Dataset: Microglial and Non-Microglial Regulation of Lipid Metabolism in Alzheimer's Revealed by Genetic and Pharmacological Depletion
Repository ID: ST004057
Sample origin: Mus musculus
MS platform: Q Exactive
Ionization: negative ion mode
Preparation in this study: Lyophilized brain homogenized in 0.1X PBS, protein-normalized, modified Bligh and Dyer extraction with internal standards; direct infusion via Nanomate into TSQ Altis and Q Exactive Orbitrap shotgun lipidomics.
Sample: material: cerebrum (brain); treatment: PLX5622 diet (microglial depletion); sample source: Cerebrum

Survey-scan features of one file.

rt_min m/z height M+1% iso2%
1.45 760.511 3.1e5 44 41
1.45 832.511 2.8e5 55 -
1.45 842.931 2.7e5 - -
1.45 918.832 2.7e5 - -
1.45 858.925 2.4e5 38 21
1.45 925.923 2.3e5 - -
1.45 882.527 2.3e5 - -
1.45 790.535 2.3e5 - -
1.45 726.370 2.2e5 33 -
1.45 673.479 2.2e5 - -
1.45 744.480 2.1e5 - -
1.45 747.515 2.1e5 39 12
1.45 766.537 2.0e5 50 24
1.45 975.920 1.8e5 - -
1.45 848.542 1.8e5 39 -
1.45 748.474 1.7e5 34 -
1.45 942.924 1.7e5 - -
1.45 941.920 1.6e5 - -
1.45 878.495 1.6e5 63 -
1.45 991.915 1.6e5 - -
1.45 809.935 1.6e5 - -
1.45 641.946 1.5e5 - -
1.45 592.404 1.5e5 20 -
1.45 691.943 1.4e5 - -
1.45 865.500 1.4e5 59 -
1.45 693.444 1.4e5 - -
1.45 841.928 1.4e5 - -
1.45 746.511 1.4e5 - -
1.45 774.543 1.3e5 67 22
1.45 876.428 1.2e5 - -
1.45 573.328 1.2e5 25 -
1.45 857.466 1.2e5 - -
1.45 881.516 1.2e5 - -
1.45 806.495 1.2e5 43 -
1.48 986.836 2.6e6 18 2
1.48 952.834 1.8e6 - -
1.48 572.307 9.5e5 33 6
1.48 628.369 3.5e5 29 -
1.48 725.936 3.0e5 33 -
1.48 875.927 2.6e5 - -
1.48 565.437 2.6e5 - -
1.48 958.919 2.3e5 - -
1.48 602.318 2.1e5 - -
1.48 759.938 2.0e5 - -
1.48 992.921 2.0e5 - -
1.48 908.922 1.9e5 - -
1.48 658.380 1.6e5 - -
1.48 575.946 1.5e5 - -
1.49 678.433 5.9e6 38 -
1.49 885.547 2.0e6 - -
1.49 789.546 5.7e5 22 20
1.49 857.516 5.1e5 - -
1.49 591.401 3.2e5 - -
1.49 887.846 2.4e5 - -
1.49 619.414 2.0e5 85 -
1.49 892.927 2.0e5 - -
1.49 709.437 1.5e5 - -
1.49 701.511 1.2e5 - -
1.49 593.449 1.2e5 - -
1.49 610.449 1.2e5 - -
1.62 701.510 1.2e5 - -
1.62 658.380 1.2e5 - -
1.74 888.621 3.9e5 50 22
1.74 619.414 2.6e5 - -
1.81 834.527 7.6e6 51 15
1.81 678.433 6.4e6 37 8
1.81 885.547 2.8e6 52 15
1.81 788.542 1.6e6 45 10
1.81 778.512 8.1e5 42 11
1.81 857.515 6.7e5 50 12
1.81 693.469 6.4e5 39 7
1.81 883.531 6.2e5 48 -
1.81 786.527 6.1e5 47 -
1.81 888.621 5.6e5 52 14
1.81 810.527 5.0e5 51 15
1.81 838.557 4.7e5 49 13
1.81 686.474 4.0e5 44 -
1.81 591.401 3.7e5 32 11
1.81 619.414 3.5e5 66 -
1.81 760.511 2.6e5 41 28
1.81 708.435 2.3e5 - -
1.81 882.527 2.0e5 - -
1.81 832.512 1.9e5 60 -
1.81 673.479 1.9e5 46 11
1.81 747.516 1.8e5 39 13
1.81 565.437 1.7e5 - -
1.81 701.510 1.6e5 41 -
1.81 744.480 1.4e5 39 -
1.81 726.370 1.4e5 42 -
1.81 848.542 1.3e5 53 -
1.81 881.516 1.3e5 - -
1.81 659.945 1.3e5 - -
1.81 878.495 1.3e5 49 -
1.81 572.307 7.5e5 28 7
1.81 628.369 2.4e5 - -
1.81 602.317 1.6e5 - -
1.81 766.537 1.2e5 47 -
1.93 834.526 8.3e6 51 16
1.93 678.433 7.6e6 39 8
1.93 885.547 2.8e6 50 15
1.93 788.542 1.7e6 50 10
1.93 572.307 1.0e6 29 6
1.93 952.833 9.3e5 - -
1.93 778.512 8.1e5 40 -
1.93 693.468 7.2e5 33 6
1.93 786.526 7.0e5 48 -
1.93 883.531 6.6e5 45 -
1.93 857.515 6.2e5 52 16
1.93 810.526 6.1e5 48 -
1.93 888.620 4.9e5 56 -
1.93 686.474 4.9e5 48 -
1.93 838.557 4.8e5 52 17
1.93 619.414 4.3e5 73 -
1.93 591.401 4.2e5 34 7
1.93 852.840 3.1e5 - -
1.93 760.511 2.8e5 46 35
1.93 628.369 2.7e5 37 8
1.93 673.479 2.6e5 38 -
1.93 832.511 2.5e5 63 -
1.93 708.435 2.4e5 40 28
1.93 602.317 2.4e5 27 -
1.93 882.526 2.3e5 - -
1.93 701.510 2.1e5 38 -
1.93 747.515 2.0e5 38 15
1.93 592.947 2.0e5 - -
1.93 987.839 2.0e5 - -
1.93 726.370 1.9e5 32 9
1.93 744.480 1.8e5 50 -
1.93 559.951 1.6e5 - -
1.93 748.475 1.6e5 26 -
1.93 658.380 1.4e5 36 -
1.93 766.537 1.4e5 59 -
1.93 742.937 1.4e5 - -
1.93 725.936 1.4e5 26 -
1.93 865.500 1.4e5 38 -
1.93 878.495 1.3e5 60 16
1.93 848.542 1.3e5 54 17
2.05 790.536 1.4e5 - -
2.13 834.527 7.1e6 53 15
2.13 678.433 6.5e6 39 9
2.13 885.547 2.7e6 53 14
2.13 788.542 1.5e6 44 11
2.13 786.527 6.4e5 46 -
2.13 693.469 6.4e5 41 7
2.13 857.515 6.0e5 53 15
2.13 883.531 5.8e5 49 -
2.13 810.527 4.9e5 50 13
2.13 686.474 4.4e5 43 -
2.13 760.511 2.8e5 43 -
2.13 839.561 2.2e5 24 -
2.14 619.414 3.6e5 - -
2.14 708.435 2.5e5 35 -
2.14 832.512 2.2e5 - -
2.14 920.844 2.0e5 16 -
2.14 747.515 1.9e5 - -
2.14 882.527 1.9e5 - -
2.14 565.437 1.8e5 38 26
2.14 987.839 1.6e5 - -
2.14 701.510 1.6e5 50 -
2.14 953.837 1.6e5 - -
2.14 726.370 1.4e5 - -
2.14 878.495 1.2e5 52 -
2.18 778.512 8.2e5 45 -
2.18 888.621 5.9e5 54 25
2.18 838.557 4.3e5 - -
2.18 766.537 1.5e5 - -
2.18 878.601 1.2e5 - -
2.23 834.527 9.8e6 51 14
2.23 678.433 8.5e6 38 9
2.23 885.547 3.5e6 52 15
2.23 788.542 2.1e6 46 11
2.23 778.512 9.9e5 46 7
2.23 986.835 9.1e5 21 4
2.23 786.527 8.7e5 45 -
2.23 693.469 8.5e5 35 8
2.23 857.515 8.4e5 45 14
2.23 952.834 8.2e5 14 -
2.23 572.307 7.9e5 36 -
2.23 883.531 7.8e5 44 -
2.23 810.527 6.8e5 46 12
2.23 888.621 6.6e5 55 17
2.23 686.474 6.6e5 38 6
2.23 838.557 5.9e5 47 14
2.23 886.842 5.9e5 14 -
2.23 619.414 4.7e5 75 -
2.23 591.401 4.4e5 40 -
2.23 760.511 3.8e5 44 26
2.23 708.435 3.4e5 41 25
2.23 832.511 2.9e5 44 -
2.23 882.526 2.7e5 - -
2.23 673.479 2.5e5 48 9
2.23 786.849 2.5e5 - -
2.23 628.369 2.4e5 41 -
2.23 748.474 2.3e5 31 10
2.23 852.840 2.2e5 17 -
2.23 766.537 2.2e5 59 15
2.23 747.515 2.1e5 39 17
2.23 920.844 2.1e5 - -
2.23 701.510 2.0e5 45 9
2.23 726.370 2.0e5 42 10
2.23 565.437 1.9e5 51 41
2.23 848.541 1.8e5 40 -
2.23 744.480 1.8e5 42 -
2.23 878.495 1.5e5 61 21
2.23 749.493 1.4e5 97 -
2.23 863.562 1.4e5 52 -
2.23 658.380 1.4e5 - -
2.23 816.574 1.3e5 52 -
2.23 881.516 1.3e5 - -
2.23 806.496 1.3e5 43 -
2.23 865.500 1.3e5 54 -
2.23 642.944 1.3e5 - -
2.23 746.511 1.3e5 - -
2.23 592.947 1.2e5 - -
2.23 904.616 1.2e5 44 -
2.31 642.944 1.4e5 - -
2.49 886.842 5.3e5 - -
2.49 619.414 3.8e5 75 -
2.50 834.526 7.4e6 54 16
2.50 678.432 6.4e6 38 9
2.50 885.546 2.7e6 51 17
2.50 788.542 1.6e6 50 11
2.50 986.835 8.8e5 18 -
2.50 572.306 8.1e5 32 6
2.50 778.512 8.0e5 46 4
2.50 786.526 6.5e5 46 -
2.50 693.468 6.0e5 42 -
2.50 888.620 5.9e5 51 21
2.50 857.515 5.9e5 51 17
2.50 883.531 5.7e5 50 -
2.50 810.526 5.5e5 48 -
2.50 686.474 5.3e5 38 -
2.50 838.557 5.1e5 51 -
2.50 591.401 3.6e5 34 -
2.50 760.510 2.9e5 41 -
2.50 628.369 2.8e5 - -
2.50 832.511 2.5e5 54 -
2.50 673.479 2.4e5 37 -
2.50 708.435 2.4e5 46 7
2.50 748.473 2.4e5 26 -
2.50 747.515 2.1e5 39 -
2.50 602.317 2.0e5 41 -
2.50 920.844 2.0e5 16 -
2.50 882.526 1.9e5 - -
2.50 565.437 1.7e5 - -
2.50 701.510 1.6e5 - -
2.50 766.536 1.5e5 - -
2.50 726.369 1.5e5 - -
2.50 820.851 1.5e5 - -
2.50 878.495 1.5e5 57 14
2.50 744.479 1.4e5 - -
2.50 848.541 1.4e5 - -
2.50 658.380 1.3e5 43 -
2.50 865.499 1.3e5 47 16
2.50 816.574 1.2e5 - -
2.56 609.948 1.3e5 - -
2.59 834.526 1.0e7 53 16
2.59 678.433 8.3e6 38 9
2.59 885.546 3.8e6 51 15
2.59 788.542 2.1e6 48 13
2.59 778.512 1.1e6 44 7
2.59 572.307 1.1e6 33 6
2.59 986.835 9.6e5 18 2
2.59 883.531 8.3e5 47 -
2.59 693.468 8.3e5 39 6
2.59 857.515 8.1e5 49 13
2.59 786.526 8.0e5 50 -
2.59 952.833 7.9e5 18 -
2.59 888.620 7.6e5 53 20
2.59 810.526 7.2e5 47 14
2.59 686.474 7.0e5 39 12
2.59 838.557 6.1e5 57 15
2.59 886.842 5.6e5 16 -
2.59 591.401 4.2e5 34 7
2.59 760.511 3.7e5 44 34
2.59 628.369 3.2e5 43 11
2.59 832.511 2.9e5 55 -
2.59 748.474 2.8e5 35 9
2.59 673.479 2.8e5 38 7
2.59 747.515 2.8e5 31 19
2.59 708.435 2.7e5 41 30
2.59 602.317 2.6e5 33 -
2.59 565.437 2.5e5 37 28
2.59 882.526 2.5e5 - -
2.59 701.510 2.3e5 39 10
2.59 766.537 2.2e5 50 10
2.59 920.844 2.2e5 - -
2.59 726.369 1.9e5 37 -
2.59 878.495 1.8e5 49 17
2.59 658.380 1.6e5 34 -
2.59 848.541 1.6e5 58 14
2.59 865.500 1.6e5 47 -
2.59 857.466 1.5e5 33 -
2.59 774.543 1.5e5 57 26
2.59 746.511 1.5e5 - -
2.59 881.515 1.5e5 - -
2.59 904.615 1.4e5 51 -
2.59 816.573 1.4e5 48 -
2.59 863.562 1.4e5 42 15
2.59 642.944 1.4e5 - -
2.59 723.494 1.3e5 38 55
2.59 824.542 1.2e5 - -
2.59 878.600 1.2e5 64 -
2.60 619.414 4.1e5 73 -
2.60 786.849 2.4e5 - -
2.60 852.840 2.2e5 18 -
2.60 744.480 1.7e5 48 -
2.60 592.947 1.4e5 - -
2.60 559.951 1.3e5 - -
2.67 678.433 3.2e6 38 -
2.67 885.547 1.2e6 56 -
2.67 788.542 7.2e5 50 -
2.67 836.532 5.3e5 - -
2.67 778.512 4.0e5 42 -
2.67 693.468 3.2e5 - -
2.67 883.531 3.1e5 - -
2.67 857.515 2.8e5 - -
2.67 888.621 2.5e5 - -
2.67 810.526 2.4e5 - -
2.67 920.844 1.3e5 - -
2.70 786.849 2.2e5 - -
2.71 834.526 7.1e6 54 15
2.71 678.433 6.5e6 39 9
2.71 885.546 2.5e6 47 15
2.71 788.542 1.6e6 48 8
2.71 572.307 9.5e5 29 6
2.71 986.835 8.1e5 17 -
2.71 778.512 7.3e5 45 8
2.71 952.833 6.8e5 - -
2.71 693.468 6.0e5 - -
2.71 786.526 5.6e5 47 -
2.71 857.515 5.5e5 50 13
2.71 810.526 5.4e5 45 13
2.71 883.531 5.3e5 54 -
2.71 888.620 5.3e5 52 20
2.71 886.842 5.1e5 16 -
2.71 686.474 4.8e5 43 -
2.71 619.414 4.7e5 72 -
2.71 838.557 4.6e5 50 15
2.71 591.401 3.9e5 35 6
2.71 760.511 2.8e5 45 26
2.71 673.479 2.7e5 33 6
2.71 628.369 2.4e5 48 9
2.71 832.511 2.3e5 51 -
2.71 602.317 2.3e5 33 -
2.71 708.435 2.0e5 45 27
2.71 852.840 2.0e5 - -
2.71 748.473 1.9e5 30 -
2.71 920.844 1.9e5 20 -
2.71 882.526 1.9e5 - -
2.71 701.510 1.8e5 45 8
2.71 747.515 1.7e5 43 11
2.71 820.851 1.6e5 - -
2.71 565.437 1.6e5 41 -
2.71 658.380 1.5e5 33 -
2.71 592.947 1.5e5 - -
2.71 692.940 1.5e5 - -
2.71 744.480 1.4e5 49 21
2.71 848.541 1.4e5 49 10
2.71 766.537 1.3e5 46 12
2.71 749.491 1.3e5 67 -
2.71 642.944 1.3e5 - -
2.71 726.369 1.2e5 - -
2.80 834.526 7.0e6 53 17
2.80 678.433 5.8e6 39 -
2.80 885.546 2.6e6 52 -
2.80 788.541 1.5e6 - -
2.80 572.307 8.6e5 - -
2.80 986.835 7.9e5 - -
2.80 888.620 5.9e5 - -
2.80 686.474 4.5e5 - -
2.80 838.557 4.3e5 - -
2.84 834.527 8.7e6 53 17
2.84 678.433 7.3e6 38 9
2.84 885.547 3.3e6 53 17
2.84 788.542 2.0e6 46 8
2.84 778.512 9.9e5 44 8
2.84 786.527 7.4e5 47 -
2.84 857.516 7.3e5 50 12
2.84 883.531 7.2e5 50 -
2.84 693.469 7.2e5 39 8
2.84 888.621 6.6e5 54 24
2.84 810.527 6.3e5 48 15
2.84 838.557 5.6e5 50 13
2.84 686.474 5.2e5 43 10
2.84 760.511 3.3e5 41 27
2.84 708.436 2.7e5 41 27
2.84 832.512 2.5e5 54 -
2.84 747.516 2.4e5 45 13
2.84 882.526 2.2e5 - -
2.84 748.475 2.1e5 27 7
2.84 565.437 2.0e5 38 27
2.84 701.510 1.9e5 47 9
2.84 766.537 1.7e5 42 16
2.84 744.480 1.7e5 38 -
2.84 848.541 1.5e5 55 13
2.84 878.495 1.3e5 59 19
2.84 865.500 1.3e5 50 13
2.84 904.616 1.2e5 52 -
2.85 986.836 8.6e5 17 2
